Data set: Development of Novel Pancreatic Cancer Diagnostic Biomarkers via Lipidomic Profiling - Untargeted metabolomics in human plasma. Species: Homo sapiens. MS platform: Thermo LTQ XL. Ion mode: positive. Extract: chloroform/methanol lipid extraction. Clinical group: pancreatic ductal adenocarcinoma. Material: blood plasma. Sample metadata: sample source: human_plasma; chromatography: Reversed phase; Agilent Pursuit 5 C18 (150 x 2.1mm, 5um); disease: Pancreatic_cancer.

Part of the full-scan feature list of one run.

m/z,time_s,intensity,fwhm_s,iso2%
191.022,14,3.4e5,4,-
199.168,16,3.3e5,3,-
121.121,24,4.4e7,37,-
199.168,34,4.0e5,20,-
191.022,38,3.9e5,16,-
199.168,45,3.4e5,8,-
121.122,45,4.0e7,4,-
191.022,47,3.6e5,5,-
199.168,56,3.5e5,5,-
191.022,57,3.6e5,5,-
121.121,58,4.3e7,6,-
195.035,60,4.4e5,28,-
185.116,62,4.2e5,21,-
117.090,62,2.5e5,2,-
121.121,62,4.5e7,6,-
199.168,62,4.0e5,4,-
138.905,65,9.6e5,2,-
80.947,66,1.3e6,4,-
258.213,67,1.1e7,10,-
279.218,67,2.0e6,9,-
515.418,67,2.6e6,5,-
281.171,69,2.6e6,18,-
203.051,70,7.8e6,10,-
83.046,70,9.6e6,13,-
116.070,70,1.8e6,11,-
216.921,70,1.2e6,3,-
114.065,70,1.1e6,10,-
118.086,71,2.9e6,14,-
219.025,72,3.0e6,11,-
140.067,72,1.3e6,5,-
115.036,72,1.2e6,11,-
90.976,73,3.9e6,12,-
158.963,73,3.3e6,11,-
226.950,73,2.9e6,9,-
157.083,73,1.9e6,18,-
242.924,73,1.5e6,7,-
106.950,73,1.4e6,8,-
132.101,79,6.6e6,16,-
166.085,79,2.3e6,16,-
245.135,80,1.7e6,3,-
205.074,86,1.5e6,86,-
145.016,86,1.3e6,89,-
229.140,88,5.3e6,11,-
259.110,88,1.2e6,5,-
207.158,89,5.2e6,5,-
224.184,89,2.3e6,5,-
391.228,90,1.7e6,4,-
359.202,92,1.9e6,5,-
61.064,97,1.3e7,140,-
259.110,97,3.4e6,5,-
281.092,97,9.0e5,4,-
405.244,99,1.2e6,4,-
373.218,99,8.5e5,3,-
378.265,102,8.0e5,4,-
376.257,104,3.2e7,9,-
393.284,104,2.3e7,17,-
398.239,104,8.4e6,20,-
83.046,104,7.4e5,69,-
281.171,104,6.5e5,2,-
121.121,105,4.2e7,27,-
79.075,105,4.3e6,148,-
419.259,108,6.5e5,4,-
121.122,110,4.1e7,11,-
104.114,112,1.5e6,157,-
217.142,114,4.1e5,3,-
286.142,117,5.6e5,3,-
135.101,117,1.4e6,147,-
260.192,118,5.6e5,25,-
121.121,118,3.9e7,5,-
62.067,118,4.9e5,55,-
317.171,120,6.7e5,6,-
121.121,126,3.9e7,120,-
103.111,126,1.9e7,77,-
195.035,127,4.0e5,12,-
316.247,128,5.7e5,8,-
392.252,128,4.7e5,3,-
149.116,129,4.8e5,44,-
199.168,132,6.8e5,46,-
189.096,132,4.2e5,16,-
239.160,134,3.9e5,4,-
157.083,135,7.5e5,59,-
189.096,140,3.7e5,8,-
249.181,140,4.4e5,7,-
219.194,151,7.2e5,6,-
241.176,151,5.0e5,5,-
245.173,152,5.0e5,4,-
236.221,152,5.0e5,3,-
149.116,160,3.5e5,2,-
274.273,163,6.1e5,7,-
301.139,163,5.9e5,2,-
301.214,166,5.7e5,2,-
301.154,167,7.2e5,3,-
313.142,172,1.2e6,5,-
259.189,173,2.2e7,7,-
281.171,173,7.4e6,7,-
288.288,173,3.0e6,10,-
276.215,173,2.1e6,6,-
185.116,173,1.7e6,7,-
301.140,176,3.5e6,7,-
279.158,176,7.6e6,7,-
205.084,176,2.4e6,8,-
149.022,176,1.2e6,5,-
145.016,179,6.8e5,9,-
103.111,180,1.9e7,92,-
83.046,180,5.5e5,4,-
200.200,182,6.6e5,3,-
415.291,183,1.9e6,7,-
393.309,184,3.0e7,6,3
288.288,190,1.8e6,10,-
290.283,193,3.4e6,10,-
199.168,196,4.0e7,5,-
287.220,196,3.3e7,6,-
304.247,196,2.3e7,5,-
309.202,196,1.8e7,6,-
111.116,196,7.9e6,5,-
62.067,202,3.8e5,3,-
329.257,203,9.6e5,4,-
281.171,203,9.2e5,24,-
370.293,203,5.8e5,5,-
205.074,203,4.6e5,8,-
260.192,208,6.5e5,40,-
468.306,209,1.1e6,4,-
62.067,209,4.0e5,4,-
542.321,210,5.7e5,3,-
323.196,211,7.3e5,4,-
285.241,211,4.9e5,5,-
301.215,212,1.2e6,4,-
318.241,212,5.4e5,3,-
303.230,212,6.0e5,3,-
62.067,213,4.0e5,14,-
185.116,214,3.7e5,12,-
205.073,215,3.3e5,3,-
494.321,215,2.7e6,5,-
316.319,215,6.4e5,17,-
195.035,215,4.2e5,22,-
149.116,215,3.1e5,2,-
516.303,216,5.4e5,4,-
228.231,221,1.3e6,4,-
568.337,223,6.9e5,4,-
275.256,225,4.5e5,4,-
544.337,225,1.6e6,5,-
336.324,225,4.7e5,3,-
520.337,227,6.2e6,5,-
200.200,227,9.2e5,4,-
542.319,227,7.9e5,5,-
301.236,227,4.8e5,2,-
303.230,228,3.9e6,4,-
325.212,229,1.3e6,4,-
320.257,229,8.9e5,3,-
285.220,229,5.3e5,3,-
281.171,232,4.5e5,6,-
349.212,233,1.7e6,3,-
344.256,234,4.4e6,4,-
327.230,234,2.5e6,4,-
316.319,234,1.1e6,7,-
315.251,234,6.1e5,2,-
275.257,235,5.2e5,2,-
62.067,236,3.4e5,6,-
518.319,237,1.5e6,12,-
496.337,239,2.1e7,6,4
519.323,239,3.2e5,5,-
454.291,241,3.5e5,2,-
280.262,242,1.9e6,6,-
242.246,243,8.5e5,4,-
522.353,245,7.3e6,5,-
544.335,245,8.6e5,5,-
372.309,246,8.5e5,4,-
331.283,248,6.1e5,3,-
353.265,249,1.7e6,16,-
480.343,249,2.4e6,4,-
365.301,249,1.3e6,11,-
343.319,250,1.5e6,10,-
214.252,250,8.8e5,8,-
354.334,250,6.8e5,2,-
281.171,250,5.1e5,10,-
278.244,250,2.6e6,4,-
256.262,251,1.8e7,4,-
325.308,252,2.3e6,10,-
510.353,253,1.0e6,7,-
482.358,254,1.5e6,4,-
304.260,255,8.4e6,3,-
563.548,256,1.2e6,3,-
282.278,257,2.4e7,7,-
269.225,257,9.2e5,3,-
228.231,257,1.3e7,4,-
270.278,257,9.3e5,3,-
346.273,258,1.1e6,3,-
508.374,260,7.3e5,2,-
331.283,260,5.7e5,2,-
230.247,261,2.1e6,14,-
135.101,261,6.8e5,18,-
283.273,262,1.8e6,3,-
379.280,262,1.2e6,2,-
374.324,263,8.7e5,3,-
546.350,264,7.5e6,3,-
524.368,264,1.0e7,6,5
104.114,264,6.1e5,18,-
199.168,266,4.0e5,3,-
298.309,268,2.7e6,4,-
318.314,269,7.8e5,9,-
398.324,270,3.9e5,4,-
242.247,271,2.7e6,4,-
228.195,271,2.0e6,4,-
244.189,271,7.7e5,3,-
270.278,272,7.5e6,4,-
195.035,272,3.7e5,5,-
334.309,274,5.4e5,3,-
281.171,274,4.0e5,10,-
316.319,277,8.8e5,11,-
306.275,277,1.5e7,3,-
353.264,277,8.7e5,2,-
284.293,278,1.4e7,3,-
413.264,279,9.4e6,5,-
149.022,280,1.3e6,3,-
391.282,280,2.7e7,5,-
332.291,282,1.3e7,3,-
381.296,282,2.9e6,7,-
473.316,282,1.9e6,3,-
310.309,282,3.2e7,3,-
371.314,282,4.6e6,4,-
376.340,283,2.0e6,3,-
312.324,283,3.4e6,4,-
298.309,285,9.4e5,3,-
256.262,286,3.1e7,5,-
122.125,286,1.0e6,69,-
284.293,286,5.9e5,3,-
104.114,286,4.4e5,21,-
336.324,289,2.4e6,4,-
311.304,289,1.8e6,4,-
312.322,290,5.2e5,3,-
260.192,291,3.2e5,20,-
199.168,291,3.2e5,14,-
282.278,291,2.9e5,4,-
195.035,291,3.8e5,21,-
388.340,291,2.3e5,2,-
325.308,294,3.7e5,5,-
135.101,294,4.7e5,22,-
324.325,295,4.0e5,3,-
281.171,295,4.0e5,16,-
230.246,296,4.2e5,16,-
326.340,296,3.1e6,4,-
157.082,296,2.3e5,5,-
419.313,298,2.1e5,2,-
270.278,300,3.1e6,4,-
774.562,300,3.0e5,2,-
298.309,301,7.6e6,4,-
320.291,301,1.3e6,4,-
312.324,303,7.3e5,6,-
352.356,303,4.9e5,3,-
282.277,303,3.5e5,2,-
360.322,307,6.6e6,6,-
457.339,308,1.9e6,7,-
675.673,308,1.2e6,4,-
338.340,309,3.4e7,6,3
435.358,309,1.4e7,5,-
323.233,309,1.1e6,5,-
98.984,309,7.4e5,3,-
340.355,313,4.0e6,4,-
362.337,313,7.3e5,2,-
284.293,315,2.7e7,6,2
368.387,318,3.4e5,3,-
298.309,318,1.5e6,5,-
354.371,320,2.5e5,2,-
230.246,320,2.7e5,19,-
366.321,320,2.3e5,2,-
199.168,321,1.9e5,13,-
135.101,322,5.0e5,62,-
83.046,328,1.9e5,11,-
149.116,330,1.8e5,9,-
308.293,330,7.5e5,4,-
372.291,330,1.8e5,2,-
244.262,331,3.0e5,25,-
298.309,332,3.0e5,3,-
312.324,334,4.5e5,4,-
260.192,334,3.3e5,51,-
429.370,334,2.9e6,5,-
469.363,334,4.2e5,4,-
157.083,336,2.7e5,48,-
396.418,336,7.4e5,7,-
195.035,336,4.1e5,61,-
340.356,337,1.7e6,4,-
281.171,338,4.8e5,50,-
466.532,338,4.2e5,32,-
366.371,339,1.6e6,4,-
388.353,339,3.4e5,2,-
326.340,339,3.2e5,3,-
675.540,343,1.4e6,6,-
185.098,344,1.9e5,4,-
322.308,346,1.9e5,3,-
701.556,349,1.7e6,6,9
312.324,349,4.9e5,4,-
396.418,350,4.0e5,5,-
185.092,351,1.9e5,7,-
442.351,355,7.0e5,6,-
410.433,355,1.6e5,4,-
149.116,355,1.9e5,25,-
199.168,355,1.8e5,30,-
391.282,355,1.6e5,4,-
429.370,356,3.5e5,7,-
730.535,357,2.3e5,4,-
185.092,358,1.9e5,3,-
209.051,358,3.8e5,60,-
689.557,359,5.5e5,6,-
83.046,359,2.1e5,34,-
756.550,362,3.4e5,5,-
407.383,363,2.1e5,16,-
780.550,366,6.2e5,7,-
424.449,371,5.0e5,5,-
242.283,372,1.3e5,11,-
756.550,372,3.0e5,6,-
185.092,372,1.8e5,7,-
143.045,373,1.2e5,5,-
680.476,374,1.6e5,3,-
663.450,375,7.9e5,6,-
703.571,377,2.8e6,5,10
806.565,382,5.3e5,7,-
199.168,382,8.8e4,4,-
729.587,384,1.6e5,5,-
732.550,385,2.1e5,4,-
782.567,388,8.1e5,6,14
199.168,389,7.8e4,11,-
808.581,392,8.1e4,5,-
758.566,394,1.0e6,10,-
760.572,397,1.3e5,8,-
209.051,402,2.8e5,13,-
242.283,403,7.4e5,11,-
195.035,403,2.4e5,12,-
185.092,403,2.1e5,11,-
281.171,403,1.4e5,3,-
83.046,404,1.6e5,11,-
143.045,404,1.5e5,11,-
379.352,405,1.8e6,8,-
429.370,405,3.7e5,10,-
784.581,411,1.8e6,5,12
808.582,411,2.1e5,8,-
452.480,413,8.0e5,9,-
810.597,413,4.5e5,6,-
369.349,414,1.5e6,4,-
742.570,415,8.4e5,5,-
453.483,416,2.3e5,6,-
743.575,416,4.5e5,5,-
61.064,417,3.0e6,12,-
768.587,417,1.5e6,4,-
772.581,417,4.4e5,3,-
426.355,417,7.6e5,7,-
259.189,418,1.4e6,13,-
259.281,418,6.1e5,6,-
794.601,418,3.4e5,3,-
281.171,418,3.5e5,11,-
731.602,421,5.0e5,7,-
734.566,421,1.7e5,5,-
259.281,426,2.8e5,3,-
760.582,427,9.2e5,8,12
259.268,430,2.7e5,4,-
811.600,433,2.2e5,7,-
810.596,435,3.9e5,7,-
157.083,437,9.1e4,5,-
786.598,441,7.2e5,13,-
787.601,443,3.6e5,13,-
83.046,450,2.9e5,22,-
258.278,451,4.2e6,11,-
185.092,451,3.4e5,33,-
143.045,451,2.6e5,29,-
149.116,453,1.4e5,9,-
812.613,459,3.4e5,11,-
480.511,463,2.0e6,8,-
636.553,465,2.1e5,3,-
276.215,467,1.7e5,10,-
391.282,467,2.1e5,11,-
199.168,469,1.7e5,13,-
185.116,470,1.7e5,5,-
759.633,475,4.9e5,7,-
785.649,476,2.0e5,18,-
143.045,477,2.7e5,9,-
185.092,477,4.0e5,7,-
421.399,478,1.6e5,5,-
83.046,480,1.5e5,15,-
185.096,481,2.5e5,5,-
788.613,481,3.3e5,8,-
811.665,489,5.1e5,11,-
494.527,493,2.1e5,4,-
638.569,498,2.3e5,12,-
260.192,501,3.7e5,49,-
612.553,501,3.2e5,4,-
149.116,501,1.9e5,26,-
313.272,501,1.8e5,8,-
258.278,502,1.8e6,45,-
391.282,502,3.0e5,45,-
279.157,502,1.9e5,6,-
104.114,506,2.1e5,16,-
370.353,507,2.3e5,10,-
773.650,508,1.8e5,4,-
799.664,509,1.7e5,5,-
199.168,510,1.8e5,27,-
143.045,513,2.9e5,18,-
647.455,516,3.0e5,7,-
276.215,516,2.2e5,26,-
157.083,521,3.4e5,47,-
508.543,523,2.1e6,10,-
272.293,523,4.9e5,32,-
